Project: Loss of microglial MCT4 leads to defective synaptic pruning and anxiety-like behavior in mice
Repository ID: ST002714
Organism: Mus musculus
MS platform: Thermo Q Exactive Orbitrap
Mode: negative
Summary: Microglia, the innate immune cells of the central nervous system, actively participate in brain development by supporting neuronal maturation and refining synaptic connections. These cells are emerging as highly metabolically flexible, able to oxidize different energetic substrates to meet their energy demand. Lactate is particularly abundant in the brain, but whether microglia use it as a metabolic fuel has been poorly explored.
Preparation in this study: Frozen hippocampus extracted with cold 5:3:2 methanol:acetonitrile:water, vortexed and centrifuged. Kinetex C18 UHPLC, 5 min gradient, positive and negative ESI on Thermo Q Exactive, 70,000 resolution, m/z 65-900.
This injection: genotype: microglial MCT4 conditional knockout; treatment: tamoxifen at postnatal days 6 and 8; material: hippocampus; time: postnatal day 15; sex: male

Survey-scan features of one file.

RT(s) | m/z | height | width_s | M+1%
118 | 351.203 | 4.8e5 | 16 | 17
118 | 365.164 | 2.0e5 | 17 | 22
118 | 143.106 | 2.0e5 | 3 | 9
119 | 134.893 | 2.6e5 | 14 | -
121 | 239.059 | 2.1e5 | 2 | -
123 | 865.502 | 1.4e5 | 2 | 56
124 | 157.122 | 2.3e5 | 2 | 10
125 | 106.040 | 8.9e5 | 3 | -
129 | 171.138 | 1.8e5 | 2 | -
130 | 141.019 | 1.1e5 | 5 | 5
131 | 83.023 | 3.9e5 | 20 | -
131 | 99.018 | 1.1e5 | 7 | -
131 | 131.035 | 2.6e5 | 12 | 5
131 | 90.008 | 2.6e5 | 6 | 4
131 | 92.024 | 2.1e5 | 7 | 4
131 | 122.035 | 1.7e5 | 7 | 5
131 | 147.030 | 1.6e5 | 7 | -
131 | 120.019 | 1.6e5 | 6 | 5
131 | 124.014 | 1.5e5 | 7 | 4
131 | 145.051 | 1.5e5 | 19 | -
131 | 93.008 | 1.5e5 | 7 | 5
131 | 108.019 | 1.4e5 | 6 | -
134 | 165.040 | 1.0e5 | 2 | -
136 | 106.039 | 2.2e6 | 10 | -
136 | 130.040 | 1.4e5 | 20 | -
137 | 389.309 | 5.7e6 | 67 | 28
137 | 375.293 | 3.3e6 | 48 | 25
137 | 365.218 | 4.9e5 | 12 | 19
137 | 467.286 | 4.3e5 | 15 | 28
137 | 443.242 | 4.0e5 | 22 | 28
137 | 453.270 | 3.3e5 | 29 | 26
137 | 134.893 | 3.2e5 | 9 | -
137 | 305.197 | 3.1e5 | 14 | 13
137 | 132.055 | 1.3e5 | 20 | 7
137 | 133.051 | 1.2e5 | 19 | 7
137 | 120.055 | 1.1e5 | 20 | -
137 | 407.265 | 1.1e5 | 24 | 28
137 | 205.159 | 9.1e5 | 2 | -
137 | 117.927 | 1.7e5 | 11 | -
138 | 883.533 | 1.8e5 | 5 | 49
138 | 391.315 | 1.5e5 | 47 | -
139 | 199.169 | 3.6e5 | 2 | 12
140 | 106.039 | 2.4e6 | 4 | 6
140 | 107.035 | 2.3e5 | 19 | 5
140 | 91.029 | 1.1e5 | 20 | -
140 | 109.039 | 1.1e5 | 21 | -
143 | 92.024 | 1.7e5 | 6 | -
144 | 106.039 | 1.5e6 | 2 | -
145 | 117.927 | 1.2e5 | 3 | -
147 | 106.039 | 1.2e6 | 2 | -
148 | 327.233 | 4.3e6 | 2 | 24
148 | 657.528 | 1.3e5 | 2 | 45
148 | 277.217 | 1.2e5 | 2 | 17
149 | 391.305 | 1.2e5 | 70 | -
149 | 131.035 | 1.6e5 | 8 | -
149 | 130.040 | 1.1e5 | 6 | -
150 | 106.039 | 1.6e6 | 8 | -
151 | 93.008 | 1.1e5 | 8 | -
153 | 83.023 | 2.0e5 | 2 | -
154 | 303.232 | 9.0e6 | 2 | 22
154 | 633.528 | 3.3e5 | 2 | 47
154 | 339.209 | 1.5e5 | 2 | 21
154 | 227.201 | 9.5e5 | 2 | 14
155 | 885.549 | 2.1e5 | 5 | 54
155 | 329.248 | 9.9e4 | 2 | -
157 | 83.023 | 3.2e5 | 7 | -
157 | 90.008 | 2.1e5 | 3 | -
157 | 92.024 | 1.9e5 | 3 | -
157 | 108.019 | 1.3e5 | 2 | -
157 | 93.008 | 1.3e5 | 2 | -
157 | 253.217 | 1.1e6 | 3 | 17
160 | 279.233 | 7.4e5 | 3 | 19
160 | 329.248 | 1.9e5 | 2 | 22
161 | 241.217 | 1.2e5 | 2 | 17
164 | 241.217 | 2.8e5 | 3 | 16
164 | 117.927 | 2.1e5 | 19 | -
164 | 92.024 | 1.1e5 | 4 | -
164 | 90.008 | 1.0e5 | 2 | -
164 | 305.248 | 4.7e5 | 2 | 20
165 | 134.893 | 7.2e5 | 7 | -
165 | 136.890 | 2.2e5 | 7 | -
169 | 106.039 | 1.4e6 | 3 | -
169 | 305.248 | 4.0e5 | 2 | 21
170 | 331.264 | 5.1e5 | 3 | 24
175 | 106.039 | 2.6e6 | 3 | -
177 | 255.232 | 9.0e6 | 2 | 17
177 | 585.528 | 5.3e5 | 2 | 41
177 | 351.220 | 1.7e5 | 2 | 18
177 | 301.238 | 1.2e5 | 2 | 18
179 | 281.248 | 7.1e6 | 2 | 20
179 | 611.543 | 3.9e5 | 2 | 46
179 | 377.236 | 1.2e5 | 2 | 21
180 | 106.039 | 3.0e6 | 4 | -
180 | 90.008 | 3.7e5 | 7 | -
180 | 93.008 | 2.0e5 | 7 | -
180 | 117.019 | 1.3e5 | 7 | 6
180 | 118.003 | 1.1e5 | 7 | -
183 | 307.264 | 1.4e5 | 4 | 23
183 | 106.039 | 3.3e6 | 3 | -
184 | 116.927 | 1.8e6 | 17 | -
185 | 116.024 | 1.5e5 | 7 | 7
188 | 106.039 | 3.6e6 | 3 | -
188 | 92.024 | 3.4e5 | 6 | -
190 | 417.322 | 1.1e5 | 2 | 23
192 | 83.023 | 5.8e5 | 15 | -
193 | 106.039 | 3.9e6 | 4 | -
196 | 106.039 | 6.3e6 | 6 | 5
196 | 116.927 | 2.8e6 | 9 | -
196 | 365.264 | 1.1e6 | 30 | 20
196 | 117.927 | 3.9e5 | 24 | -
196 | 83.023 | 8.6e5 | 3 | 3
196 | 107.035 | 6.2e5 | 33 | -
196 | 186.077 | 1.1e5 | 33 | 9
199 | 147.030 | 2.2e5 | 36 | -
199 | 124.014 | 1.6e5 | 11 | -
200 | 141.019 | 1.2e5 | 6 | -
202 | 116.927 | 1.9e6 | 3 | -
202 | 132.055 | 2.3e5 | 33 | -
202 | 120.055 | 2.2e5 | 33 | -
204 | 116.927 | 2.6e6 | 6 | -
204 | 509.361 | 3.9e5 | 22 | 35
204 | 533.406 | 3.7e5 | 9 | 37
204 | 265.148 | 1.4e5 | 34 | 15
204 | 311.168 | 1.2e5 | 35 | -
204 | 325.184 | 1.1e5 | 35 | -
204 | 677.549 | 1.0e5 | 9 | 59
209 | 283.264 | 3.3e6 | 2 | 19
209 | 116.927 | 2.1e6 | 3 | -
209 | 613.559 | 1.7e5 | 2 | 43
211 | 106.039 | 6.0e6 | 12 | -
212 | 116.927 | 2.5e6 | 3 | -
212 | 309.279 | 1.2e5 | 3 | 20
213 | 122.034 | 2.1e5 | 27 | 6
213 | 120.019 | 2.1e5 | 36 | 5
213 | 118.003 | 1.0e5 | 12 | -
217 | 83.023 | 8.2e5 | 14 | -
217 | 145.051 | 3.5e5 | 33 | -
217 | 107.043 | 3.4e5 | 27 | -
217 | 130.040 | 2.9e5 | 33 | 8
217 | 133.051 | 2.7e5 | 33 | -
217 | 121.050 | 1.9e5 | 33 | -
217 | 91.029 | 1.9e5 | 17 | -
217 | 118.040 | 1.8e5 | 36 | 8
217 | 109.039 | 1.6e5 | 17 | 4
217 | 147.066 | 1.2e5 | 33 | -
217 | 124.050 | 1.1e5 | 36 | -
217 | 172.062 | 1.1e5 | 32 | -
217 | 171.066 | 1.0e5 | 34 | -
218 | 122.034 | 2.3e5 | 8 | -
218 | 99.018 | 1.6e5 | 29 | -
218 | 134.035 | 1.5e5 | 36 | -
220 | 92.024 | 4.2e5 | 17 | 4
220 | 116.927 | 3.5e6 | 8 | -
220 | 117.927 | 5.0e5 | 12 | -
220 | 131.035 | 4.7e5 | 36 | -
220 | 90.008 | 3.8e5 | 6 | -
220 | 93.008 | 2.1e5 | 5 | -
220 | 108.019 | 1.9e5 | 5 | -
220 | 157.051 | 1.8e5 | 32 | 8
220 | 116.024 | 1.6e5 | 5 | -
220 | 104.024 | 1.1e5 | 6 | -
221 | 106.039 | 5.2e6 | 4 | -
223 | 134.893 | 4.2e5 | 2 | -
224 | 116.927 | 6.9e6 | 17 | 0
224 | 117.927 | 1.0e6 | 14 | 8
224 | 114.933 | 2.8e5 | 3 | -
224 | 519.390 | 2.4e5 | 3 | 35
224 | 88.002 | 2.0e5 | 2 | -
224 | 135.944 | 1.3e5 | 3 | -
225 | 128.034 | 6.1e5 | 2 | -
225 | 121.028 | 2.8e5 | 4 | 8
225 | 135.030 | 2.4e5 | 2 | -
225 | 124.006 | 2.1e5 | 2 | -
225 | 351.202 | 1.7e5 | 2 | 20
225 | 92.926 | 1.3e5 | 2 | -
225 | 275.054 | 1.3e5 | 16 | -
225 | 112.984 | 3.4e5 | 2 | -
225 | 208.934 | 2.8e5 | 1 | -
225 | 134.046 | 1.4e5 | 2 | -
226 | 217.002 | 2.3e6 | 2 | 6
226 | 141.016 | 2.2e6 | 2 | 4
226 | 158.938 | 1.7e6 | 2 | -
226 | 194.905 | 1.2e6 | 2 | -
226 | 202.987 | 1.1e6 | 2 | -
226 | 127.000 | 9.1e5 | 2 | -
226 | 115.919 | 7.4e5 | 2 | 5
226 | 234.975 | 7.3e5 | 2 | -
226 | 235.973 | 5.2e5 | 2 | -
226 | 188.971 | 3.0e5 | 2 | -
226 | 236.971 | 2.9e5 | 2 | -
226 | 144.922 | 2.6e5 | 2 | -
226 | 163.839 | 2.3e5 | 1 | -
226 | 165.836 | 2.2e5 | 1 | -
226 | 159.938 | 2.1e5 | 2 | -
226 | 187.097 | 2.1e5 | 2 | -
226 | 195.905 | 1.8e5 | 2 | -
226 | 100.932 | 1.5e5 | 2 | -
226 | 156.990 | 1.4e5 | 2 | -
226 | 173.081 | 1.3e5 | 2 | -
226 | 145.049 | 1.3e5 | 2 | -
